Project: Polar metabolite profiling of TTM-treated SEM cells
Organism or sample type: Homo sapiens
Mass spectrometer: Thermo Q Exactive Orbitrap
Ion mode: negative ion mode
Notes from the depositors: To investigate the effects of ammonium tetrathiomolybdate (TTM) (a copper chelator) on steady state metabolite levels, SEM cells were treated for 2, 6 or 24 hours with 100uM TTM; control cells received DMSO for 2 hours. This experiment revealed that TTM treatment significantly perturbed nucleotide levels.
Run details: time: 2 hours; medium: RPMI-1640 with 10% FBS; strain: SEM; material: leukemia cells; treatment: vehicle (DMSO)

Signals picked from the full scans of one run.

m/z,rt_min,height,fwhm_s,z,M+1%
109.040,13.58,3.8e5,15,-,-
91.030,13.58,2.5e5,9,-,-
509.077,13.58,2.0e5,22,-,-
140.983,13.60,2.5e6,15,1,6
373.041,13.60,2.0e6,37,1,15
240.051,13.60,1.6e6,15,1,12
342.044,13.60,1.2e6,17,-,-
419.046,13.60,1.2e6,35,1,17
287.004,13.60,9.4e5,18,-,-
502.012,13.60,2.9e5,9,-,-
358.018,13.60,2.0e5,8,-,-
285.036,13.60,1.9e5,34,-,-
216.051,13.62,4.7e5,13,-,-
284.041,13.62,3.1e5,27,-,-
419.987,13.62,2.2e5,17,-,-
210.992,13.64,5.2e5,14,-,-
199.024,13.64,5.1e5,89,-,-
159.527,13.64,4.1e5,12,-,-
487.072,13.64,2.7e5,37,-,-
424.036,13.64,2.2e5,14,-,-
355.051,13.66,5.1e5,17,-,-
364.026,13.66,2.5e5,14,-,-
323.025,13.68,6.5e5,32,-,-
365.036,13.68,3.6e5,43,-,-
264.998,13.68,2.2e5,21,-,-
339.035,13.72,2.4e5,141,-,-
198.988,13.74,2.4e6,11,1,10
282.025,13.74,5.6e5,19,-,-
377.036,13.74,4.7e5,102,-,-
302.015,13.74,3.1e5,15,-,-
358.041,13.74,3.0e5,88,-,-
413.036,13.74,2.2e5,82,-,-
395.046,13.74,2.0e5,66,-,-
309.025,13.74,2.0e5,78,-,-
334.041,13.76,8.0e5,26,1,15
123.008,13.76,7.9e5,36,-,-
445.062,13.76,3.5e5,90,-,-
248.973,13.76,2.1e5,83,-,-
299.004,13.76,2.0e5,26,-,-
125.024,13.78,6.3e5,43,-,-
346.041,13.78,2.6e5,71,-,-
154.998,13.80,7.3e5,13,-,-
198.954,13.80,4.9e5,344,-,-
355.030,13.80,3.9e5,138,-,-
431.046,13.80,3.1e5,76,-,-
151.003,13.82,1.1e6,27,-,-
194.993,13.82,5.2e5,40,-,-
385.041,13.82,4.1e5,103,-,-
399.056,13.82,2.6e5,123,-,-
324.036,13.82,2.3e5,135,-,-
473.057,13.82,2.1e5,63,-,-
479.067,13.82,2.0e5,71,-,-
437.057,13.84,8.2e5,24,1,14
315.046,13.90,3.9e5,26,-,-
210.972,13.96,3.0e6,7,-,-
345.010,13.96,1.6e6,7,-,-
116.983,13.96,1.6e6,7,-,-
221.030,13.96,1.3e6,6,-,-
219.014,13.96,1.3e6,8,-,-
189.004,13.96,1.1e6,8,-,-
209.976,13.96,8.1e5,8,-,-
237.025,13.96,7.1e5,17,-,-
381.047,13.96,5.9e5,5,-,-
270.938,13.96,5.8e5,12,-,-
248.041,13.96,5.8e5,12,-,-
143.915,13.96,4.4e5,10,-,-
112.004,13.96,4.4e5,18,-,-
293.015,13.96,3.8e5,37,-,-
281.014,13.96,3.4e5,15,-,-
259.984,13.96,2.6e5,7,-,-
218.030,13.96,2.1e5,14,-,-
276.987,13.96,1.9e5,43,-,-
288.949,13.98,2.4e6,8,-,-
287.953,13.98,5.6e5,8,-,-
263.004,13.98,2.5e5,20,-,-
273.025,14.00,1.6e6,57,1,13
247.009,14.00,1.5e6,14,-,-
366.927,14.00,3.7e5,11,-,-
396.970,14.00,2.8e5,39,-,-
295.009,14.04,3.9e5,25,-,-
522.072,14.04,1.9e5,20,-,-
259.009,14.06,1.3e6,23,1,12
240.998,14.06,1.2e6,21,-,-
106.041,14.08,2.0e5,5,-,-
238.983,14.14,2.2e5,33,-,-
212.020,14.16,9.2e5,15,-,-
329.051,14.16,7.9e5,31,-,-
347.025,14.16,7.8e5,112,1,11
298.020,14.16,4.5e5,24,-,-
387.020,14.17,4.8e5,17,-,-
401.036,14.17,4.7e5,63,-,-
304.031,14.17,4.4e5,21,-,-
332.025,14.17,2.1e5,66,-,-
367.972,14.23,2.8e5,18,-,-
317.015,14.25,6.8e5,21,-,-
210.972,14.31,1.4e6,5,-,-
329.015,14.35,3.1e5,83,-,-
302.015,14.45,1.9e6,15,1,11
196.976,14.45,1.5e6,14,1,5
183.112,14.45,1.3e6,24,-,-
213.999,14.45,8.5e5,13,-,-
131.082,14.45,7.5e5,25,-,-
170.009,14.45,3.3e5,19,-,-
195.086,14.47,4.7e5,27,-,-
210.972,14.51,1.6e6,7,-,-
209.976,14.51,4.4e5,8,-,-
109.040,14.51,3.8e5,15,-,-
221.030,14.51,3.8e5,15,-,-
83.025,14.51,2.1e5,12,-,-
375.020,14.53,2.2e5,44,-,-
117.928,14.55,4.4e5,77,-,-
174.107,14.55,2.6e5,27,-,-
128.010,14.55,2.0e5,345,-,-
192.911,14.57,4.6e5,67,-,-
350.860,14.57,3.7e5,76,-,-
275.004,14.59,8.6e5,19,1,15
305.015,14.59,4.3e5,101,-,-
106.041,14.63,5.5e5,17,-,-
196.903,14.67,3.6e5,63,-,-
272.883,14.69,2.7e6,67,-,-
195.905,14.69,1.5e6,63,1,9
389.036,14.69,8.2e5,24,1,11
273.882,14.69,5.7e5,50,-,-
258.025,14.69,3.6e5,15,-,-
149.009,14.69,2.7e5,17,-,-
302.999,14.69,2.5e5,20,-,-
274.880,14.69,2.3e5,73,-,-
114.934,14.69,2.1e5,76,-,-
231.014,14.71,4.6e5,19,-,-
288.949,14.73,1.9e6,5,-,-
364.991,14.73,1.8e6,5,-,-
210.972,14.73,1.8e6,5,-,-
287.953,14.73,5.2e5,5,-,-
209.976,14.73,4.2e5,5,-,-
270.938,14.73,3.8e5,5,-,-
252.014,14.78,1.9e5,26,-,-
209.009,14.86,1.4e6,25,1,9
225.999,14.86,1.1e6,35,1,10
228.998,14.86,1.1e6,15,-,-
252.998,14.86,1.0e6,34,-,-
165.019,14.86,7.7e5,370,-,-
325.020,14.86,5.3e5,32,-,-
364.991,14.94,2.6e6,5,1,16
210.972,14.94,2.1e6,5,-,-
288.949,14.94,2.1e6,5,-,-
279.052,14.94,8.9e5,7,-,-
228.015,14.94,5.0e5,13,-,-
249.025,14.94,4.7e5,12,-,-
287.953,14.94,4.6e5,5,-,-
270.939,14.94,4.5e5,5,-,-
209.976,14.94,4.3e5,5,-,-
335.016,14.94,3.5e5,7,-,-
366.927,14.94,3.0e5,5,-,-
289.949,14.94,2.6e5,7,-,-
259.009,15.00,3.1e6,14,1,9
187.024,15.00,7.2e5,19,-,-
182.046,15.00,5.7e5,188,-,-
213.004,15.00,4.8e5,24,-,-
221.009,15.00,2.5e5,19,-,-
335.025,15.12,1.1e6,17,1,12
256.009,15.12,3.4e5,18,-,-
241.994,15.12,2.6e5,13,-,-
210.972,15.14,1.3e6,5,-,-
217.035,15.14,5.0e5,5,-,-
106.041,15.14,4.6e5,7,-,-
293.175,15.22,1.4e6,347,-,-
210.972,15.22,1.1e6,8,-,-
209.976,15.22,3.4e5,14,-,-
287.953,15.22,2.9e5,13,-,-
270.938,15.22,2.5e5,12,-,-
217.035,15.28,1.4e6,5,-,-
275.004,15.28,1.3e6,14,1,9
239.003,15.28,7.2e5,5,-,-
293.051,15.28,7.2e5,5,-,-
221.030,15.28,5.5e5,8,-,-
316.980,15.28,5.0e5,5,-,-
231.014,15.28,4.8e5,10,-,-
321.001,15.28,4.2e5,6,-,-
157.014,15.28,3.8e5,8,-,-
201.040,15.28,3.3e5,5,-,-
155.000,15.28,3.0e5,26,-,-
263.040,15.28,2.7e5,5,-,-
247.045,15.28,2.6e5,14,-,-
193.035,15.28,1.9e5,14,-,-
213.981,15.36,2.6e6,24,-,-
312.036,15.36,2.5e5,27,-,-
210.972,15.38,8.7e5,5,-,-
258.920,15.48,4.5e5,316,-,-
444.947,15.56,3.4e5,24,-,-
191.019,15.60,2.7e6,6,-,-
217.035,15.60,2.1e6,4,-,-
133.014,15.60,1.8e6,6,-,-
293.051,15.60,1.3e6,4,-,-
166.054,15.60,1.2e6,370,1,7
201.004,15.60,1.0e6,5,-,-
221.030,15.60,9.8e5,4,-,-
321.000,15.60,9.0e5,5,-,-
123.902,15.60,8.7e5,6,-,-
277.037,15.60,7.6e5,6,-,-
219.014,15.60,7.2e5,6,-,-
337.041,15.60,6.4e5,5,-,-
175.024,15.60,6.3e5,4,-,-
164.056,15.60,6.1e5,6,-,-
187.025,15.60,6.0e5,4,-,-
319.030,15.60,5.9e5,5,-,-
247.045,15.60,5.8e5,5,-,-
173.009,15.60,5.7e5,5,-,-
215.019,15.60,5.6e5,18,-,-
201.040,15.60,5.5e5,5,-,-
273.025,15.60,5.4e5,4,-,-
171.030,15.60,5.4e5,17,-,-
231.014,15.60,5.2e5,6,-,-
179.056,15.60,4.9e5,6,-,-
146.046,15.60,4.3e5,6,-,-
113.024,15.60,4.3e5,7,-,-
105.936,15.60,4.3e5,6,-,-
231.050,15.60,4.3e5,10,-,-
305.051,15.60,3.9e5,6,-,-
263.040,15.60,3.8e5,5,-,-
245.030,15.60,3.8e5,7,-,-
205.035,15.60,3.8e5,5,-,-
233.030,15.60,3.5e5,5,-,-
261.025,15.60,3.4e5,5,-,-
170.993,15.60,3.2e5,6,-,-
165.996,15.60,3.2e5,7,-,-
291.035,15.60,3.1e5,4,-,-
269.013,15.60,3.0e5,7,-,-
287.040,15.60,3.0e5,6,-,-
159.030,15.60,2.9e5,6,-,-
125.900,15.60,2.7e5,6,-,-
144.030,15.60,2.3e5,14,-,-
333.045,15.60,2.3e5,8,-,-
229.035,15.60,2.2e5,6,-,-
259.045,15.60,1.9e5,6,-,-
274.000,15.62,8.3e5,6,-,-
239.003,15.62,7.3e5,6,-,-
275.040,15.62,5.6e5,5,-,-
303.035,15.62,4.6e5,4,-,-
193.035,15.62,3.6e5,6,-,-
320.062,15.62,2.9e5,10,-,-
143.915,15.62,2.5e5,7,-,-
243.014,15.62,2.4e5,21,-,-
235.045,15.62,2.0e5,10,-,-
168.012,15.62,1.9e5,5,-,-
265.056,15.62,1.9e5,7,-,-
287.004,15.64,1.6e6,20,1,10
210.988,15.72,2.1e5,27,-,-
288.949,15.78,1.3e6,8,-,-
210.972,15.78,1.0e6,7,-,-
313.020,15.78,9.1e5,21,1,13
242.978,15.78,8.1e5,14,1,12
217.035,15.78,7.7e5,5,-,-
334.991,15.78,3.5e5,14,-,-
270.938,15.78,2.4e5,7,-,-
346.991,15.78,2.0e5,7,-,-
308.995,15.86,2.6e5,26,-,-
209.976,15.90,2.9e5,8,-,-
278.056,15.95,3.4e6,13,-,-
335.016,15.95,3.0e6,6,1,15
214.983,15.95,1.9e6,15,1,8
248.045,15.95,1.5e6,13,-,-
217.035,15.95,1.3e6,5,-,-
308.067,15.95,1.3e6,15,-,-
219.031,15.95,1.0e6,18,-,-
316.981,15.95,7.1e5,5,-,-
233.011,15.95,6.8e5,15,-,-
157.014,15.95,5.8e5,10,-,-
201.004,15.95,5.1e5,8,-,-
321.001,15.95,3.7e5,5,-,-
221.030,15.95,3.7e5,15,-,-
263.021,15.95,2.7e5,13,-,-
238.007,15.95,2.2e5,11,-,-
273.025,15.95,2.1e5,8,-,-
106.041,16.03,6.1e5,6,-,-
335.016,16.07,1.6e6,8,-,-
217.035,16.07,7.9e5,7,-,-
157.014,16.07,4.8e5,8,-,-
389.036,16.07,4.7e5,18,1,16
275.040,16.07,2.0e5,7,-,-
396.970,16.09,2.2e5,20,-,-
239.003,16.11,6.0e5,7,-,-
334.991,16.11,4.0e5,10,-,-
201.004,16.11,3.5e5,8,-,-
209.975,16.11,3.2e5,7,-,-
195.905,16.15,1.3e6,121,-,-
336.898,16.15,2.9e5,122,-,-
208.934,16.17,2.8e5,120,-,-
268.993,16.25,5.3e5,39,-,-
359.025,16.25,5.2e5,21,-,-
231.974,16.31,2.2e5,23,-,-
366.927,16.33,3.0e5,11,-,-
219.031,16.33,2.1e5,15,-,-
279.052,16.37,2.4e6,7,1,9
335.016,16.37,2.2e6,5,1,12
210.972,16.37,1.3e6,11,-,-
309.063,16.37,1.1e6,7,-,-
249.042,16.37,1.0e6,13,-,-
217.035,16.37,6.6e5,7,-,-
278.056,16.37,5.8e5,7,-,-
316.980,16.37,5.2e5,7,-,-
287.953,16.37,4.4e5,15,-,-
308.066,16.37,3.3e5,10,-,-
321.000,16.37,2.9e5,6,-,-
270.938,16.37,2.8e5,13,-,-
248.045,16.37,2.6e5,7,-,-
308.995,16.37,2.3e5,12,-,-
221.030,16.37,2.2e5,7,-,-
167.004,16.37,2.0e5,10,-,-
289.948,16.37,1.9e5,11,-,-
235.953,16.39,1.1e6,168,-,-
240.998,16.39,8.8e5,14,1,10
406.902,16.39,5.6e5,128,-,-
170.997,16.39,2.7e5,153,-,-
386.972,16.39,2.4e5,11,-,-
268.009,16.53,9.0e5,21,-,-
88.988,16.55,2.8e6,5,-,-
335.016,16.55,2.6e6,5,-,-
279.052,16.55,2.0e6,10,-,-
288.949,16.55,1.7e6,5,-,-
210.972,16.55,1.3e6,5,-,-
217.035,16.55,7.6e5,5,-,-
239.003,16.55,5.2e5,5,-,-
157.014,16.55,4.6e5,7,-,-
293.051,16.55,4.2e5,5,-,-
316.980,16.55,4.1e5,5,-,-
287.953,16.55,4.1e5,5,-,-
201.004,16.55,3.4e5,7,-,-
334.991,16.55,3.4e5,5,-,-
308.995,16.55,3.1e5,5,-,-
209.976,16.55,3.1e5,6,-,-
270.938,16.55,3.0e5,6,-,-
321.001,16.55,2.9e5,5,-,-
166.043,16.55,2.7e5,5,-,-
247.045,16.55,2.3e5,5,-,-
289.948,16.55,2.2e5,8,-,-
275.040,16.55,2.0e5,10,-,-
194.939,16.59,2.3e5,172,-,-
109.040,16.61,4.0e5,8,-,-
328.925,16.61,3.7e5,173,-,-
298.913,16.61,2.0e5,275,-,-
106.041,16.63,5.8e5,10,-,-
83.025,16.63,2.5e5,10,-,-
91.030,16.63,2.0e5,8,-,-
165.092,16.69,2.2e5,278,-,-
121.029,16.73,1.0e6,11,-,-
292.891,16.77,2.9e5,125,-,-
364.990,16.83,3.0e6,5,1,14
335.016,16.83,7.8e5,5,-,-
279.052,16.83,5.8e5,8,-,-
210.972,16.83,5.5e5,5,-,-
217.035,16.83,2.4e5,5,-,-
270.938,16.83,1.9e5,5,-,-
106.041,16.87,2.8e5,16,-,-
83.025,16.87,2.0e5,7,-,-
121.029,16.91,9.9e5,31,-,-
239.140,16.93,3.1e5,324,-,-
232.924,17.05,1.3e6,123,-,-
310.901,17.11,2.9e5,160,-,-
251.015,17.13,7.2e5,96,-,-
105.019,17.17,1.3e6,28,-,-
313.930,17.25,9.8e5,141,-,-
396.970,17.25,4.0e5,38,-,-
237.124,17.27,7.1e5,351,-,-
494.889,17.27,2.6e5,42,1,25
483.897,17.35,3.5e5,63,-,-
154.947,17.37,2.0e6,133,-,-
173.957,17.37,8.6e5,123,-,-
174.954,17.37,5.5e5,115,-,-
294.179,17.37,3.0e5,273,-,-
394.992,17.37,2.3e5,53,-,-
233.924,17.37,2.3e5,75,-,-
485.894,17.37,2.0e5,67,-,-
303.974,17.39,3.1e5,39,-,-
350.975,17.41,1.1e6,68,1,16
259.984,17.41,4.4e5,42,-,-
155.947,17.41,2.4e5,104,-,-
250.947,17.51,2.3e5,141,-,-
252.998,17.53,2.4e5,22,1,19
116.928,17.55,1.9e6,25,-,-
121.029,17.61,1.1e6,41,-,-
105.019,17.63,2.0e6,31,1,2
217.035,17.63,1.2e6,4,-,-
288.949,17.63,1.0e6,5,-,-
210.972,17.63,8.7e5,4,-,-
293.051,17.63,5.9e5,7,-,-
321.000,17.63,5.3e5,5,-,-
239.003,17.63,3.8e5,7,-,-
257.981,17.63,3.1e5,6,-,-
247.045,17.63,2.8e5,7,-,-
270.938,17.63,2.8e5,7,-,-
201.040,17.63,2.4e5,6,-,-
287.953,17.63,2.4e5,6,-,-
386.972,17.63,2.3e5,6,-,-
187.024,17.63,2.2e5,8,-,-
175.024,17.63,2.1e5,6,-,-
95.980,17.67,6.6e5,69,-,-
106.041,17.73,6.0e5,4,-,-
109.040,17.73,3.4e5,5,-,-
257.981,17.75,1.5e6,4,-,-
88.988,17.75,1.4e6,5,-,-
